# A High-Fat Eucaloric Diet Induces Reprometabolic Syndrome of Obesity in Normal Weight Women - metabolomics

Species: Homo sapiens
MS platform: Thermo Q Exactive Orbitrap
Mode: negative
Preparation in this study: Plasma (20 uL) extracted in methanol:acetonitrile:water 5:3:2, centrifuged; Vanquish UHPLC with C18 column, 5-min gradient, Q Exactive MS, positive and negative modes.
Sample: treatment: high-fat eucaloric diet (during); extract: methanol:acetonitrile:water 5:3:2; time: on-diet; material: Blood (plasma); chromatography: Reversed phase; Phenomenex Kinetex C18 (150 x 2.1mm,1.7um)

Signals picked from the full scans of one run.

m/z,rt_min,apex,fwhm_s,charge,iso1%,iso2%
163.967,1.35,5.1e4,5,-,-,-
296.920,1.35,4.4e4,3,-,-,-
272.958,1.35,3.2e4,4,-,-,-
112.980,1.35,3.0e4,3,-,-,-
224.942,1.35,2.9e4,3,-,-,-
248.914,1.35,2.1e4,3,-,-,-
230.948,1.35,2.1e4,2,-,-,-
207.898,1.35,1.9e4,4,-,-,-
338.930,1.35,1.9e4,2,-,-,-
362.891,1.35,1.6e4,2,-,-,-
116.053,1.35,1.3e4,23,-,-,-
258.943,1.35,2.5e5,3,-,-,-
184.915,1.35,1.5e5,6,-,-,-
230.955,1.35,1.3e5,4,-,-,-
324.915,1.35,9.7e4,3,-,-,-
232.965,1.35,9.5e4,4,-,-,-
112.980,1.35,5.6e4,3,-,-,-
252.938,1.35,4.2e4,4,-,-,-
246.891,1.35,4.1e4,4,-,-,-
308.933,1.35,3.9e4,4,-,-,-
340.946,1.35,3.8e4,3,-,-,-
186.929,1.35,3.8e4,6,-,-,-
276.909,1.35,3.4e4,4,-,-,-
330.915,1.35,3.3e4,4,-,-,-
398.903,1.35,2.6e4,3,-,-,-
364.907,1.35,2.4e4,2,-,-,-
314.878,1.35,2.0e4,3,-,-,-
320.925,1.35,1.7e4,2,-,-,-
406.918,1.35,1.3e4,2,-,-,-
155.991,1.35,1.3e4,4,-,-,-
204.903,1.35,1.3e4,4,-,-,-
326.930,1.36,1.8e5,4,-,-,-
300.953,1.36,9.2e4,5,-,-,-
274.886,1.36,8.2e4,5,-,-,-
408.933,1.36,2.6e4,4,-,-,-
466.891,1.36,2.2e4,4,-,-,-
113.071,1.36,1.6e4,10,-,-,-
392.902,1.37,6.1e4,3,-,-,-
157.011,1.37,3.6e4,9,-,-,-
170.943,1.37,3.1e4,7,-,-,-
344.896,1.37,2.9e4,3,-,-,-
210.936,1.37,2.4e4,3,-,-,-
254.927,1.37,1.8e4,4,-,-,-
382.866,1.37,1.3e4,2,-,-,-
102.955,1.37,2.1e5,6,-,-,-
394.918,1.37,1.6e5,3,-,-,-
462.906,1.37,1.2e5,3,-,-,-
128.979,1.37,1.1e5,5,-,-,-
104.952,1.37,7.6e4,6,-,-,-
528.877,1.37,6.6e4,3,-,-,-
142.995,1.37,6.6e4,9,-,-,-
460.890,1.37,4.2e4,4,-,-,-
298.943,1.37,3.6e4,7,-,-,-
278.924,1.37,3.4e4,4,-,-,-
320.891,1.37,3.3e4,5,-,-,-
246.945,1.37,2.8e4,6,-,-,-
252.904,1.37,2.6e4,6,-,-,-
398.930,1.37,2.3e4,3,-,-,-
244.971,1.37,2.2e4,5,-,-,-
412.884,1.37,2.2e4,3,-,-,-
185.915,1.37,1.8e4,4,-,-,-
262.954,1.37,1.6e4,2,-,-,-
330.943,1.37,1.3e4,3,-,-,-
342.873,1.38,7.5e4,4,-,-,-
229.019,1.38,4.4e4,2,-,-,-
476.921,1.38,2.6e4,5,-,-,-
636.857,1.38,2.2e4,3,-,-,-
568.870,1.38,2.1e4,4,-,-,-
254.917,1.38,1.8e4,3,-,-,-
534.878,1.38,1.7e4,3,-,-,-
100.998,1.39,1.4e5,4,-,-,-
530.893,1.39,1.0e5,4,1,28,-
596.865,1.39,7.7e4,3,-,-,-
171.002,1.39,5.8e4,4,-,-,-
129.975,1.39,3.6e4,5,-,-,-
234.924,1.39,3.1e4,4,-,-,-
240.929,1.39,2.2e4,4,-,-,-
374.907,1.39,2.1e4,5,-,-,-
422.913,1.39,3.7e5,5,1,9,-
238.932,1.39,5.6e4,5,-,-,-
664.853,1.39,4.9e4,3,-,-,-
410.861,1.39,4.4e4,5,-,-,-
302.912,1.39,3.7e4,4,-,-,-
199.069,1.39,3.4e4,17,-,-,-
614.855,1.39,2.6e4,5,-,-,-
577.876,1.39,2.4e4,3,-,-,-
442.895,1.39,2.0e4,3,-,-,-
166.011,1.39,1.9e4,8,-,-,-
610.880,1.39,1.7e4,3,-,-,-
478.848,1.39,1.7e4,3,-,-,-
478.879,1.39,1.6e4,3,-,-,-
490.900,1.40,3.8e5,5,1,9,-
424.929,1.40,3.0e5,5,1,9,9
558.888,1.40,2.9e5,5,1,10,-
302.969,1.40,2.7e5,9,-,-,-
626.875,1.40,2.3e5,5,1,10,-
370.956,1.40,2.0e5,7,-,-,-
438.944,1.40,1.1e5,7,-,-,-
436.928,1.40,1.1e5,8,-,-,-
368.941,1.40,1.1e5,8,-,-,-
492.916,1.40,1.1e5,5,-,-,-
598.881,1.40,1.0e5,4,-,-,-
506.874,1.40,7.6e4,7,-,-,-
666.868,1.40,6.1e4,5,-,-,-
306.919,1.40,4.4e4,5,-,-,-
158.990,1.40,3.6e4,5,-,-,-
612.896,1.40,3.5e4,6,-,-,-
366.930,1.40,3.4e4,4,-,-,-
543.882,1.40,3.2e4,2,-,-,-
434.918,1.40,2.7e4,7,-,-,-
574.883,1.40,2.7e4,3,-,-,-
680.883,1.40,2.4e4,5,-,-,-
611.869,1.40,2.4e4,2,-,-,-
248.972,1.40,2.3e4,7,-,-,-
314.933,1.40,1.9e4,2,-,-,-
678.868,1.40,1.9e4,3,-,-,-
314.969,1.40,1.8e4,6,-,-,-
468.918,1.40,1.7e4,3,-,-,-
694.863,1.40,1.5e5,5,1,14,-
762.851,1.40,9.0e4,4,-,-,-
642.849,1.40,6.0e4,8,-,-,-
506.932,1.40,4.0e4,6,-,-,-
734.855,1.40,3.9e4,4,-,-,-
868.815,1.40,2.3e4,4,-,-,-
746.855,1.40,2.0e4,3,-,-,-
576.860,1.40,1.8e4,3,-,-,-
679.857,1.40,1.7e4,2,-,-,-
748.870,1.40,1.6e4,4,-,-,-
732.840,1.41,3.7e4,4,-,-,-
633.883,1.41,2.5e4,3,-,-,-
497.909,1.41,2.2e4,4,-,-,-
546.867,1.41,1.7e4,3,-,-,-
93.990,1.41,1.5e4,6,-,-,-
776.867,1.42,7.8e4,5,-,-,-
574.861,1.42,7.3e4,12,-,-,-
710.836,1.42,6.2e4,6,-,-,-
524.895,1.42,4.7e4,3,-,-,-
724.876,1.42,3.8e4,6,-,-,-
800.827,1.42,3.7e4,3,-,-,-
565.895,1.42,3.1e4,4,-,-,-
846.811,1.42,3.1e4,5,-,-,-
544.908,1.42,2.6e4,6,-,-,-
667.876,1.42,2.5e4,4,-,-,-
660.867,1.42,2.3e4,5,-,-,-
456.908,1.42,2.2e4,3,-,-,-
607.876,1.42,1.8e4,2,-,-,-
728.852,1.42,1.8e4,3,-,-,-
814.843,1.42,1.8e4,4,-,-,-
588.898,1.42,2.2e5,6,1,14,-
572.903,1.42,1.4e5,5,-,-,-
640.891,1.42,1.4e5,5,-,-,-
504.916,1.42,1.3e5,7,-,-,-
708.879,1.42,1.1e5,5,-,-,-
656.888,1.42,9.8e4,4,-,-,-
830.840,1.42,4.7e4,5,-,-,-
790.882,1.42,4.1e4,5,-,-,-
592.883,1.42,3.7e4,3,-,-,-
599.888,1.42,3.1e4,5,-,-,-
606.897,1.42,3.0e4,2,-,-,-
454.929,1.42,2.6e4,5,-,-,-
898.826,1.42,2.4e4,3,-,-,-
641.870,1.42,2.2e4,3,-,-,-
494.912,1.42,2.2e4,3,-,-,-
303.972,1.42,2.1e4,6,-,-,-
448.934,1.42,2.1e4,5,-,-,-
912.841,1.42,2.0e4,4,-,-,-
508.890,1.42,1.9e4,3,-,-,-
882.830,1.42,1.7e4,2,-,-,-
502.905,1.42,1.5e4,5,-,-,-
126.995,1.43,5.4e4,3,-,-,-
858.869,1.43,2.6e4,5,-,-,-
682.843,1.43,2.1e4,5,-,-,-
926.857,1.43,1.7e4,4,-,-,-
371.960,1.43,1.5e4,3,-,-,-
696.861,1.43,1.4e4,2,-,-,-
320.935,1.43,1.4e4,5,-,-,-
234.981,1.44,1.4e5,14,-,-,-
738.891,1.44,5.5e4,5,-,-,-
193.072,1.44,2.1e4,14,-,-,-
620.887,1.44,1.8e4,6,-,-,-
750.867,1.44,1.7e4,2,-,-,-
675.866,1.44,1.4e4,2,-,-,-
685.921,1.44,1.4e4,3,-,-,-
586.919,1.44,5.4e4,6,-,-,-
844.854,1.44,5.1e4,5,-,-,-
778.824,1.44,4.9e4,6,-,-,-
68.994,1.44,3.3e4,14,-,-,-
164.011,1.44,1.7e4,4,-,-,-
602.914,1.45,2.6e5,6,1,13,-
670.903,1.45,1.2e5,6,-,-,-
518.931,1.45,6.2e4,6,-,-,-
453.927,1.45,5.6e4,6,-,-,-
722.894,1.45,5.6e4,5,-,-,-
672.862,1.45,4.7e4,10,-,-,-
386.941,1.45,3.1e4,7,-,-,-
736.910,1.45,2.7e4,5,-,-,-
349.061,1.45,2.4e4,10,-,-,-
822.852,1.45,2.3e4,4,-,-,-
804.897,1.45,2.1e4,5,-,-,-
548.942,1.45,3.3e5,6,1,13,-
616.930,1.45,2.2e5,6,1,16,-
684.918,1.45,1.0e5,5,-,-,-
384.972,1.45,8.6e4,7,-,-,-
698.934,1.45,6.2e4,5,-,-,-
452.958,1.45,5.6e4,6,-,-,-
752.907,1.45,4.9e4,4,-,-,-
712.949,1.45,4.1e4,6,-,-,-
668.922,1.45,3.7e4,5,-,-,-
860.826,1.45,3.4e4,7,-,-,-
766.922,1.45,3.4e4,4,-,-,-
740.849,1.45,2.9e4,5,-,-,-
600.935,1.45,2.8e4,6,-,-,-
780.937,1.45,2.4e4,3,-,-,-
281.073,1.45,2.2e4,13,-,-,-
520.947,1.45,1.8e4,5,-,-,-
644.961,1.46,1.0e5,5,-,-,-
590.989,1.46,7.2e4,6,-,-,-
654.907,1.46,6.8e4,5,-,-,-
450.944,1.46,4.9e4,6,-,-,-
754.864,1.46,4.5e4,5,-,-,-
656.863,1.46,4.3e4,10,-,-,-
792.838,1.46,4.1e4,10,-,-,-
605.005,1.46,3.7e4,6,-,-,-
211.008,1.46,1.9e4,3,-,-,-
396.972,1.46,1.6e4,3,-,-,-
99.005,1.47,2.5e5,10,-,-,-
114.989,1.47,1.8e5,15,-,-,-
316.984,1.47,1.1e5,9,-,-,-
113.980,1.47,1.1e5,13,-,-,-
248.997,1.47,8.8e4,9,-,-,-
126.995,1.47,8.1e4,11,-,-,-
112.951,1.47,3.9e4,6,-,-,-
196.992,1.47,2.6e4,9,-,-,-
67.986,1.47,2.4e4,10,-,-,-
126.961,1.47,2.2e4,9,-,-,-
820.892,1.47,2.0e4,3,-,-,-
373.011,1.47,3.1e5,7,-,-,-
305.023,1.47,2.7e5,7,1,12,-
440.998,1.47,2.6e5,7,1,13,-
562.957,1.47,2.5e5,6,1,12,-
508.986,1.47,2.3e5,6,1,13,-
166.993,1.47,2.0e5,13,-,-,-
630.945,1.47,1.8e5,5,1,13,-
576.973,1.47,1.5e5,6,1,15,-
181.009,1.47,1.3e5,9,-,-,-
387.027,1.47,9.1e4,6,-,-,-
700.892,1.47,7.8e4,7,-,-,-
686.876,1.47,6.7e4,9,-,-,-
481.958,1.47,6.5e4,6,-,-,-
210.007,1.47,6.1e4,9,-,-,-
112.990,1.47,6.0e4,14,-,-,-
141.010,1.47,5.0e4,5,-,-,-
588.877,1.47,4.6e4,10,-,-,-
768.880,1.47,4.0e4,7,-,-,-
537.017,1.47,3.6e4,6,-,-,-
382.956,1.47,3.5e4,9,-,-,-
532.947,1.47,3.1e4,7,-,-,-
469.029,1.47,3.0e4,6,-,-,-
248.947,1.47,3.0e4,12,-,-,-
874.844,1.47,2.8e4,3,-,-,-
112.991,1.47,2.8e4,15,-,-,-
726.965,1.47,2.7e4,6,-,-,-
605.877,1.47,2.4e4,4,-,-,-
112.992,1.47,2.3e4,7,-,-,-
464.959,1.47,2.1e4,5,-,-,-
361.000,1.47,2.0e4,3,-,-,-
633.908,1.47,1.9e4,4,-,-,-
141.023,1.47,1.8e4,3,-,-,-
126.904,1.47,1.7e4,4,-,-,-
537.888,1.47,1.6e4,3,-,-,-
92.973,1.47,1.5e4,3,-,-,-
455.014,1.48,9.9e4,7,-,-,-
523.001,1.48,9.3e4,6,-,-,-
714.907,1.48,5.7e4,7,-,-,-
658.977,1.48,5.2e4,6,-,-,-
806.853,1.48,2.5e4,6,-,-,-
672.992,1.48,2.4e4,4,-,-,-
782.895,1.48,3.4e4,6,-,-,-
742.938,1.48,2.9e4,6,-,-,-
129.004,1.49,1.1e5,10,-,-,-
359.999,1.49,5.8e4,7,-,-,-
141.021,1.49,4.7e4,8,-,-,-
278.996,1.49,2.7e4,7,-,-,-
796.910,1.49,2.4e4,6,-,-,-
566.916,1.49,2.4e4,8,-,-,-
143.020,1.50,5.9e4,9,-,-,-
113.071,1.50,1.6e4,3,-,-,-
670.878,1.50,2.8e4,6,-,-,-
552.991,1.50,2.6e4,4,-,-,-
738.866,1.50,1.9e4,4,-,-,-
292.011,1.51,5.8e4,7,-,-,-
728.923,1.51,4.3e4,6,-,-,-
674.950,1.51,4.1e4,6,-,-,-
497.932,1.51,3.7e4,6,-,-,-
224.023,1.51,3.4e4,6,-,-,-
374.014,1.51,3.1e4,7,-,-,-
534.906,1.51,2.9e4,9,-,-,-
443.960,1.51,2.6e4,6,-,-,-
758.911,1.51,2.0e4,3,-,-,-
111.055,1.51,1.4e4,5,-,-,-
113.017,1.52,3.5e4,16,-,-,-
264.981,1.52,4.4e4,9,-,-,-
496.928,1.53,3.8e5,7,-,-,-
374.969,1.53,3.2e5,6,1,7,7
442.957,1.53,3.1e5,6,-,-,-
510.944,1.53,3.0e5,6,1,8,9
564.916,1.53,2.8e5,7,1,11,-
550.900,1.53,2.7e5,8,1,11,8
306.982,1.53,2.6e5,5,1,8,8
456.972,1.53,2.0e5,6,1,12,-
578.932,1.53,2.0e5,6,1,15,17
536.884,1.53,1.9e5,11,-,-,-
524.960,1.53,1.7e5,6,1,15,-
580.890,1.53,1.7e5,6,-,-,-
618.888,1.53,1.6e5,9,-,-,-
632.904,1.53,1.5e5,7,-,-,-
592.947,1.53,1.4e5,6,-,-,-
526.918,1.53,1.4e5,4,-,-,-
646.919,1.53,1.4e5,7,-,-,-
604.872,1.53,1.2e5,10,-,-,-
594.906,1.53,1.1e5,5,-,-,-
648.878,1.53,1.1e5,5,-,-,-
660.935,1.53,1.1e5,6,-,-,-
662.893,1.53,8.9e4,5,-,-,-
320.997,1.53,8.7e4,5,-,-,-
608.921,1.53,8.5e4,4,-,-,-
606.963,1.53,7.5e4,5,-,-,-
538.975,1.53,7.2e4,6,-,-,-
730.882,1.53,6.6e4,4,-,-,-
470.988,1.53,6.0e4,6,-,-,-
676.909,1.53,5.3e4,4,-,-,-
472.946,1.53,5.3e4,4,-,-,-
678.867,1.53,5.0e4,3,-,-,-
520.890,1.53,4.8e4,11,-,-,-
622.936,1.53,4.5e4,4,-,-,-
724.850,1.53,4.3e4,10,-,-,-
238.994,1.53,4.3e4,6,-,-,-
690.924,1.53,4.0e4,4,-,-,-
498.926,1.53,3.7e4,7,-,-,-
602.892,1.53,3.5e4,9,-,-,-
740.823,1.53,3.3e4,4,-,-,-
744.897,1.53,3.2e4,5,-,-,-
620.979,1.53,3.1e4,5,-,-,-
582.888,1.53,3.0e4,4,-,-,-
688.966,1.53,2.8e4,5,-,-,-
650.877,1.53,2.8e4,4,-,-,-
468.932,1.53,2.7e4,6,-,-,-
624.895,1.53,2.5e4,4,-,-,-
800.827,1.53,2.2e4,5,-,-,-
548.921,1.53,2.0e4,4,-,-,-
114.979,1.53,1.8e4,12,-,-,-
684.895,1.53,1.6e4,4,-,-,-
193.072,1.53,1.6e4,3,-,-,-
596.904,1.53,1.6e4,4,-,-,-
388.985,1.53,1.3e5,6,-,-,-
403.000,1.53,3.8e4,5,-,-,-
415.929,1.53,3.4e4,7,-,-,-
404.959,1.53,3.1e4,5,-,-,-
798.869,1.53,2.9e4,5,-,-,-
109.985,1.53,2.9e4,16,-,-,-
169.061,1.53,1.4e4,4,-,-,-
554.949,1.54,2.9e4,4,-,-,-
732.840,1.55,3.7e4,4,-,-,-
672.836,1.55,3.3e4,4,-,-,-
127.995,1.55,3.1e4,12,-,-,-
746.855,1.55,2.5e4,4,-,-,-
486.962,1.55,2.1e4,2,-,-,-
238.932,1.55,1.6e4,3,-,-,-
468.897,1.55,3.4e5,9,1,10,-
498.887,1.55,2.3e5,5,1,12,17
210.962,1.55,1.8e5,6,-,-,-
512.902,1.55,1.7e5,5,1,11,19
444.915,1.55,1.6e5,5,-,-,-
376.928,1.55,1.5e5,5,-,-,-
634.862,1.55,1.2e5,5,-,-,-
224.978,1.55,9.8e4,6,-,-,-
308.940,1.55,9.5e4,5,-,-,-
458.931,1.55,9.2e4,4,-,-,-
318.943,1.55,8.5e4,6,-,-,-
390.943,1.55,7.3e4,4,-,-,-
650.836,1.55,7.1e4,4,-,-,-
540.934,1.55,6.9e4,4,-,-,-
702.850,1.55,5.8e4,5,-,-,-
596.864,1.55,5.8e4,4,-,-,-
716.866,1.55,4.9e4,5,-,-,-
416.921,1.55,4.6e4,7,-,-,-
294.964,1.55,4.2e4,5,-,-,-
610.879,1.55,3.9e4,3,-,-,-
362.951,1.55,3.7e4,6,-,-,-
770.840,1.55,3.5e4,3,-,-,-
542.892,1.55,3.2e4,5,-,-,-
568.872,1.55,3.2e4,5,-,-,-
786.813,1.55,3.1e4,3,-,-,-
784.853,1.55,2.8e4,9,-,-,-
808.813,1.55,2.3e4,7,-,-,-
538.884,1.55,2.2e4,10,-,-,-
248.974,1.55,2.1e4,3,-,-,-
528.916,1.55,2.0e4,4,-,-,-
537.888,1.55,1.8e4,2,-,-,-
431.903,1.55,1.8e4,3,-,-,-
